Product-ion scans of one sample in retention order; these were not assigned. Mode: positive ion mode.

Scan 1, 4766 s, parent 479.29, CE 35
264.24 61
337.43 134
338.39 819
417.83 47
462.14 999

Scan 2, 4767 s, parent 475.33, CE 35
271.03 482
313.24 999
457.20 243

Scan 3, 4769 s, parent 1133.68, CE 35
701.76 522
731.40 999
1003.67 376
1071.19 348

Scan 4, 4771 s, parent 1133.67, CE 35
496.53 366
639.32 340
674.21 711
1003.48 317
1116.04 999

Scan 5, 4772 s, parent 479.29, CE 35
337.31 113
338.48 100
339.32 544
419.15 42
461.34 42
463.22 999

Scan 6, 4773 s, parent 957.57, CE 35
367.34 44
461.10 348
479.41 999
493.35 138
513.39 76
547.64 93
594.95 49
619.38 107
673.40 73
676.96 62
777.39 153
795.45 150
811.19 141
877.56 159
894.43 268
897.11 107
940.14 75

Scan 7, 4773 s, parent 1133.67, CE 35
633.49 292
771.20 999
841.31 438
957.16 350
1114.91 462
1115.54 407

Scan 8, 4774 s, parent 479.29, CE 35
337.35 135
338.33 89
339.38 511
461.18 44
463.20 999

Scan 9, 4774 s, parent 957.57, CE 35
337.35 211
461.39 101
479.24 999
483.56 42
519.82 60
565.44 51
585.26 139
671.42 44
741.28 121
783.06 112
795.62 103
871.32 92
885.59 51
893.76 76
939.00 114
939.76 75

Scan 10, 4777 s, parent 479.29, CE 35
337.33 107
338.47 93
339.42 492
419.25 47
463.25 999

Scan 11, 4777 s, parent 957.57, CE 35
461.46 96
479.30 999
493.46 61
518.94 72
597.39 68
615.16 109
627.24 111
639.32 77
651.42 70
795.13 117
883.48 157
894.57 153
939.80 54

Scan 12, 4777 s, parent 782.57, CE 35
267.24 128
271.21 240
274.29 80
317.33 190
321.24 65
363.06 106
371.17 86
415.11 79
425.23 70
437.22 65
453.38 205
457.52 154
493.16 122
502.32 196
503.44 238
513.54 120
517.38 111
518.82 120
520.14 170
551.28 244
561.31 210
579.03 84
594.73 114
609.23 77
615.17 96
621.41 146
651.08 999
653.52 127
669.19 147
677.39 178
691.58 86
723.76 115
736.23 111
749.12 191
765.04 420
765.66 230

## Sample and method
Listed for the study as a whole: Petroselinum crispum, blank sample
Instrument: LTQ-FT (Thermo Fisher Scientific)
This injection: treatment: greenhouse grown, 15N labeled; cultivar: Paramount; tissue: shoot; organism: Petroselinum crispum
Title: LC-MS analysis of parsley
